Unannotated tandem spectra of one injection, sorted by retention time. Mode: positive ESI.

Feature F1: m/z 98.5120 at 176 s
strong (>30%): 87.005 96.009
medium (5-30%): 82.995 87.046
weak (<5%): 88.005

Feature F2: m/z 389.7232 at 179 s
strong (>30%): 389.724
medium (5-30%): 86.096 98.058 115.089 127.037 130.064 131.049 131.069 136.086 179.110 183.146 192.096 194.151 251.057 322.849 336.084 340.208 340.713 343.047 351.226 352.150 353.697 354.197 359.370 369.102 371.193 375.725 377.238

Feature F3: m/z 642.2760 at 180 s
strong (>30%): 207.066
medium (5-30%): 122.104 129.062 147.043 176.081 177.056 243.139 248.099 271.061 287.100 299.131 305.246 307.125 314.136 329.085 339.262 341.267 369.122 370.112 375.280 391.079 409.103 414.132 447.172 449.107 493.118 597.070 601.146

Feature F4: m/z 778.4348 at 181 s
strong (>30%): 778.436
weak (<5%): 147.043 177.053 195.069 202.019 207.059 208.066 212.144 237.141 238.135 298.167 309.192 333.055 481.245 513.228 577.286 599.287 602.096 613.209 620.408 653.385 659.169 750.454 761.247 761.421 774.790 775.304 776.342

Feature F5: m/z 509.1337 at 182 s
strong (>30%): 207.065 494.179 509.132
medium (5-30%): 91.038 124.078 131.051 144.980 147.042 164.075 165.094 191.082 198.081 201.006 216.979 225.153 281.075 284.104 307.127 332.147 341.348 347.104 355.018 359.038 377.061 389.173 395.061 481.585 495.177

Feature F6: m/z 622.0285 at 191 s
strong (>30%): 622.028
medium (5-30%): 121.099 123.114 149.103 151.074 166.089 171.080 177.035 225.077 249.071 265.943 289.084 305.246 311.945 313.212 317.069 318.099 321.245 325.107 331.145 331.218 331.943 337.094 367.101 539.999 544.547 603.302 618.725

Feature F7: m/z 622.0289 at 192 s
strong (>30%): 622.029
medium (5-30%): 85.030 125.061 127.038 131.051 133.107 137.065 142.085 155.076 164.073 207.070 214.095 243.144 245.935 259.165 265.185 265.937 281.029 293.098 306.077 315.091 317.016 317.066 365.133 553.179 572.121 605.757 619.233

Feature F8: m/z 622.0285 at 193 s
strong (>30%): 622.031
medium (5-30%): 125.060 137.098 189.165 206.081 207.071 243.932 245.936 260.983 268.152 271.054 271.925 287.091 317.053 317.073 317.211 323.259 332.936 339.252 353.220 365.136 400.198 494.029 517.160 530.243 576.942 579.164 619.185

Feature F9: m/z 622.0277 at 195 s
strong (>30%): 622.028
medium (5-30%): 121.096 161.062 163.156 169.090 175.034 185.113 207.063 215.186 221.200 230.122 245.937 249.152 267.063 287.154 303.222 317.069 319.247 323.258 356.263 365.140 369.121 377.060 391.159 434.177 514.852 540.012 589.332

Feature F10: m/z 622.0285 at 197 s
strong (>30%): 207.065 622.029
medium (5-30%): 101.063 127.040 145.047 146.071 165.003 175.040 289.940 302.043 305.251 317.064 323.259 339.119 339.261 348.120 357.282 365.141 369.122 393.969 415.978 420.063 455.897 540.009 569.665 579.293 590.141 619.327

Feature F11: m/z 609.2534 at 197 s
strong (>30%): 207.065
medium (5-30%): 147.045 175.039 208.070 369.121 370.122
weak (<5%): 119.049 301.074 307.263 351.110 369.087 407.207

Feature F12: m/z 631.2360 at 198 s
strong (>30%): 409.113 631.240
medium (5-30%): 121.924 145.028 147.043 163.039 175.037 177.050 207.065 208.070 225.148 278.986 304.023 328.151 329.161 337.163 342.171 391.095 407.134 410.110 437.146 470.229 470.327 567.309 568.202 584.231 629.217 629.308

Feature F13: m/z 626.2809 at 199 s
strong (>30%): 207.065
medium (5-30%): 137.094 163.112 175.038 177.055 208.075 209.084 303.230 305.251 342.235 351.110 365.132 369.114 623.030 624.306
weak (<5%): 147.049 147.064 173.130 246.148 269.205 287.257 309.072 309.121 317.067 345.146 370.116 419.159 488.217

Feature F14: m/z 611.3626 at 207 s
strong (>30%): 289.251 291.269 303.089 307.261 325.272 327.292
medium (5-30%): 109.097 121.105 123.116 137.135 147.114 149.135 153.128 161.061 165.127 169.120 175.147 207.068 277.249 279.268 290.251 308.272 309.282 326.275 328.295 343.283 556.321 573.335

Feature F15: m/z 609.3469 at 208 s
strong (>30%): 149.131 207.065 289.255 301.070 303.092 305.247 307.265 323.257 325.273
medium (5-30%): 93.070 123.116 139.114 153.019 153.119 165.130 177.153 182.132 217.199 287.232 299.082 326.285 327.288 345.290 349.138 350.137 363.315 537.320 607.275

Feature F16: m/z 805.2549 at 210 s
strong (>30%): 153.018 497.144
medium (5-30%): 129.054 149.058 153.055 165.090 195.025 195.063 196.069 203.033 207.070 263.039 270.179 273.157 301.065 303.087 321.079 331.156 495.140 498.149 499.151 564.147 625.181 803.233
weak (<5%): 217.045 323.197 575.929 643.185

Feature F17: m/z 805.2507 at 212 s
strong (>30%): 311.092 479.135 497.139
medium (5-30%): 109.128 129.053 149.060 153.018 153.050 164.052 177.054 195.060 196.068 207.062 237.060 256.137 291.166 293.160 312.102 392.092 495.122 577.137 625.193 641.206 659.199 787.297 802.219 803.258 803.305

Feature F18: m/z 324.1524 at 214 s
strong (>30%): 98.974 116.989 177.006 199.119 202.992 213.053 219.055 223.057 227.122 230.118 237.056 242.121 244.124 263.149 271.108 281.080 282.074 287.052 287.153 293.157 306.136 309.151 315.142
medium (5-30%): 141.020 207.210 239.076 253.055 291.130

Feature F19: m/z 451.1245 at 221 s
strong (>30%): 94.074 113.054 173.037 179.009 184.059 185.188 187.108 189.001 191.072 225.145 249.096 261.011 275.200 277.239 287.132 291.040 299.069 328.077 345.073 364.187 387.135 394.147 399.037 400.153 431.179 438.089 447.232 449.059

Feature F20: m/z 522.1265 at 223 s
strong (>30%): 274.072 522.125
medium (5-30%): 275.072 507.496
weak (<5%): 85.028 137.060 203.178 219.175 223.137 231.053 498.988 502.105 516.531

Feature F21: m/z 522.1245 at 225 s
strong (>30%): 274.071 522.123
medium (5-30%): 133.062 152.118 251.094 260.244 265.083 274.001 275.073 281.046 301.065 305.247 438.211 509.996
weak (<5%): 95.084 121.104 149.094 155.117 187.145 227.094 259.137 268.921 273.069 297.086 331.113 490.724 507.495 511.009

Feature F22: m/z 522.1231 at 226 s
strong (>30%): 274.071 522.125
medium (5-30%): 125.097 193.032 197.123 225.196 229.093 231.043 247.931 255.129 255.202 256.064 256.125 259.213 265.094 267.060 268.078 274.042 275.074 289.093 303.076 305.247 323.141 323.255 335.184 503.355 507.505 519.483

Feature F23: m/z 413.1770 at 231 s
strong (>30%): 413.176
medium (5-30%): 105.075 122.102 145.106 152.063 175.073 187.089 188.099 215.867 221.809 227.089 228.096 245.118 292.125 324.147 361.199 389.071 390.936
weak (<5%): 131.006 154.120 169.047 215.109 231.052 236.977 269.139 310.078 370.124 393.088

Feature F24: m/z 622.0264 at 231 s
strong (>30%): 622.028
medium (5-30%): 97.028 121.069 146.056 149.128 167.939 174.125 175.146 185.166 185.941 243.945 247.938 259.131 267.093 271.996 288.929 289.941 292.156 306.228 339.261 386.148 393.969 415.975 540.004 553.315 565.461 583.229 620.334

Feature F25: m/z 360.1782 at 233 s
strong (>30%): 163.079 329.068 330.069
medium (5-30%): 85.024 159.002 192.931 228.936 258.173 264.108 271.073 287.101 291.074 292.105 294.903 301.075 326.852 331.068 331.152 332.185 341.101 342.141 344.095

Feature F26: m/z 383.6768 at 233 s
strong (>30%): 383.678
medium (5-30%): 369.174 374.670 375.171
weak (<5%): 145.103 151.124 162.027 215.035 218.080 220.049 241.120 248.936 261.131 270.108 271.128 278.318 282.075 291.106 294.879 298.139 301.069 306.149 313.149 346.121 360.671 368.672 375.680 377.686

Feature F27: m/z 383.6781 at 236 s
strong (>30%): 383.679
medium (5-30%): 103.059 130.065 170.057 257.024 294.084 323.226 368.680 374.673 376.694
weak (<5%): 169.067 187.012 201.999 204.961 237.257 239.122 253.109 263.062 271.114 292.116 300.050 306.053 314.172 328.130 339.079 348.918 353.170 370.690

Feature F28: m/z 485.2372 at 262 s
strong (>30%): 399.199 485.239
medium (5-30%): 85.065 201.164 217.154 221.137 237.154 238.089 265.127 269.084 279.033 301.067 306.171 310.124 323.183 345.123 359.672 369.146 370.061 381.190 400.196 401.104 437.052 449.146 452.045 465.134 474.100 482.936

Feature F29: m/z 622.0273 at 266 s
strong (>30%): 622.030
medium (5-30%): 95.083 148.962 159.118 165.125 173.129 196.942 210.118 245.192 247.998 259.109 274.932 277.035 301.069 305.070 337.099 339.249 371.105 372.113 374.860 435.218 455.965 472.816 503.234 525.720 540.003 568.985 574.944

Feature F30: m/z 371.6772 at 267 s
strong (>30%): 327.156 371.676
medium (5-30%): 168.054 195.120 196.087 203.003 203.177 223.079 225.082 255.067 259.092 267.154 272.103 286.113 290.136 296.900 298.149 305.151 307.163 313.045 316.909 328.161 338.891 340.656 341.156 342.653 347.023 362.676

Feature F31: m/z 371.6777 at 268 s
strong (>30%): 371.681
medium (5-30%): 123.055 168.977 189.047 193.107 197.177 211.088 221.100 222.086 223.121 239.072 249.087 249.130 285.113 285.144 286.078 298.111 298.141 325.940 327.154 328.156 340.661 340.985 341.651 342.068 343.086 351.090 363.801

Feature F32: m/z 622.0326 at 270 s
strong (>30%): 622.030
medium (5-30%): 89.037 127.037 180.977 185.947 246.922 246.951 279.796 285.952 288.934 306.375 312.860 337.286 365.133 395.108 413.988 455.982 461.247 483.316 550.277
weak (<5%): 269.910 271.141 298.101 337.093 378.136 396.107 404.964 413.939

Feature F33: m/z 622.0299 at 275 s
strong (>30%): 622.030
medium (5-30%): 135.073 169.050 207.066 211.061 236.918 243.930 289.151 298.094 303.811 323.240 332.101 336.897 371.964 385.206 393.958 422.870 434.882 461.265 475.942 504.870 509.499 510.878 540.010 570.978 573.895 594.029 614.247

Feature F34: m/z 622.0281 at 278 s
strong (>30%): 622.030
medium (5-30%): 177.043 180.109 182.976 221.012 289.962 289.997 290.908 292.920 296.114 317.265 337.106 348.990 351.958 353.274 356.905 365.120 373.960 409.186 437.172 444.714 455.899 476.000 479.854 540.002 552.899 553.108 620.267

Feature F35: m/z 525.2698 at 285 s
strong (>30%): 277.217
medium (5-30%): 95.085 105.024 121.100 133.101 137.094 159.116 161.099 174.143 175.147 217.187 259.204 267.099 267.160 272.012 278.219 280.837 283.167 301.067 319.107 335.095 359.105 377.007 379.106 468.766 492.961 505.976 525.276

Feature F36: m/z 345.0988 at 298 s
strong (>30%): 345.102
medium (5-30%): 81.030 148.047 181.048 243.176 261.019 263.209 267.066 276.953 284.064 300.057 300.085 301.076 305.116 312.073 313.066 315.127 330.079 330.192 343.140
weak (<5%): 115.038 212.897 241.050 268.956 274.075 300.918 309.185 324.944

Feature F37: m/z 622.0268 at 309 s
strong (>30%): 622.032
medium (5-30%): 116.905 125.989 127.992 169.047 223.125 226.955 244.987 249.058 253.059 256.061 269.787 329.934 351.949 365.141 434.858 440.833 455.984 486.876 490.451 504.704 540.046 556.833 565.336 567.922 607.331 615.954 620.344

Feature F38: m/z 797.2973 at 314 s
strong (>30%): 395.168
medium (5-30%): 395.075 396.173 425.123
weak (<5%): 396.079 397.175 425.080 426.122

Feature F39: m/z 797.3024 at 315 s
strong (>30%): 395.167
medium (5-30%): 395.079 396.170 425.122 426.127
weak (<5%): 397.168 410.100

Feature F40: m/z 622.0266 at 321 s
strong (>30%): 622.027
medium (5-30%): 99.006 135.001 186.102 247.928 268.983 270.000 270.926 288.932 290.925 326.974 349.933 354.939 362.922 412.789 415.966 477.984 503.254 540.003 574.835
weak (<5%): 128.955 245.935 438.900 475.997 546.842 575.837 609.037 619.064

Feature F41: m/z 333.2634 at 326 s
strong (>30%): 149.058 150.063
medium (5-30%): 93.926 131.071 143.072 149.036 149.095 153.126 164.948 183.071 194.048 201.146 203.065 212.108 214.981 227.052 228.958 251.117 264.964 271.083 279.240 280.231 302.060 303.072 314.077 315.122 317.087 331.271

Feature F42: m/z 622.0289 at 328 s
strong (>30%): 622.033
medium (5-30%): 109.027 121.106 136.118 137.051 181.083 185.953 247.943 298.959 350.858 351.960 353.240 365.154 368.997 375.022 393.960 402.898 406.929 415.975 450.773 469.057 506.903 538.747 552.941 554.801 558.006 576.755 577.882

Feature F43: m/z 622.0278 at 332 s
strong (>30%): 622.036
medium (5-30%): 132.989 175.033 227.962 229.929 236.926 237.000 247.991 254.929 281.019 308.167 309.951 314.031 321.060 329.962 331.958 376.911 393.987 404.898 457.982 475.988 476.986 484.997 530.331 558.014 559.028 588.296 620.163

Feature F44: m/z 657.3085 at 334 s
strong (>30%): 657.311
medium (5-30%): 413.184 414.184 453.211
weak (<5%): 129.056 169.090 227.090 245.143 267.127 321.779 331.016 337.111 357.084 373.194 411.062 431.234 454.221 455.215 470.726 473.844 495.276 506.234 519.063 548.712 574.862 619.311 637.365 648.677

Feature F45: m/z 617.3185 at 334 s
strong (>30%): 187.098 617.318
medium (5-30%): 101.061 111.044 155.017 169.087 203.139 205.970 227.130 245.134 246.917 269.940 270.934 300.935 320.122 355.169 372.052 422.211 431.229 467.114 519.931 535.488 537.811 541.015 548.274 552.038 590.710 612.892

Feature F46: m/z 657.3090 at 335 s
strong (>30%): 657.308
medium (5-30%): 187.096 413.175 414.192 453.212
weak (<5%): 169.089 191.072 227.089 227.125 245.096 245.130 267.141 297.890 337.102 338.112 340.004 345.226 349.143 413.110 454.207 561.292 564.797 566.970 571.075 599.265 613.934 619.322 654.388

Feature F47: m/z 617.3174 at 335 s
strong (>30%): 617.318
medium (5-30%): 83.049 111.045 129.051 165.090 169.048 177.009 187.095 197.082 226.909 227.127 227.966 243.799 245.133 245.156 247.931 262.117 307.002 331.097 352.245 352.944 438.816 473.409 474.793 521.031 559.282 595.087 606.143

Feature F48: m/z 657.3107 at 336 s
strong (>30%): 657.310
medium (5-30%): 227.089 337.110 413.177 414.179 453.212
weak (<5%): 111.049 209.077 225.016 245.140 246.138 267.121 285.014 319.977 332.932 339.962 340.975 343.228 359.107 361.891 373.186 404.160 413.112 414.143 454.213 459.309 588.970 598.163

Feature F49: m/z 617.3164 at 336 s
strong (>30%): 187.096 617.318
medium (5-30%): 83.046 111.044 129.052 145.999 169.083 188.104 227.079 227.125 245.139 246.140 263.030 275.892 288.984 336.918 413.714 415.975 431.229 444.836 452.254 455.985 482.143 498.821 502.778 502.844 552.584 559.267

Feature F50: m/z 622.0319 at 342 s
strong (>30%): 622.031
medium (5-30%): 126.946 210.926 214.921 230.971 243.994 253.147 282.930 355.924 379.009 393.970 395.114 523.247 540.003 558.005 561.912 567.016 575.060 584.704 586.689 603.134
weak (<5%): 245.941 248.915 394.888 411.975 426.851 427.144 580.916

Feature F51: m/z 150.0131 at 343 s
strong (>30%): 122.020 150.014
medium (5-30%): 105.034 107.040

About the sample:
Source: Citrus sinensis
MS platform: maXis 4G
Preparation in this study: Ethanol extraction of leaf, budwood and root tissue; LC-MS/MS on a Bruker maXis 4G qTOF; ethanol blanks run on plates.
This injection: disease rating: 3; genotype: rootstock Swingle; setting: orchard grove; extract: ethanol; material: Leaf; health: Sick; strain: Hamlin scion
Data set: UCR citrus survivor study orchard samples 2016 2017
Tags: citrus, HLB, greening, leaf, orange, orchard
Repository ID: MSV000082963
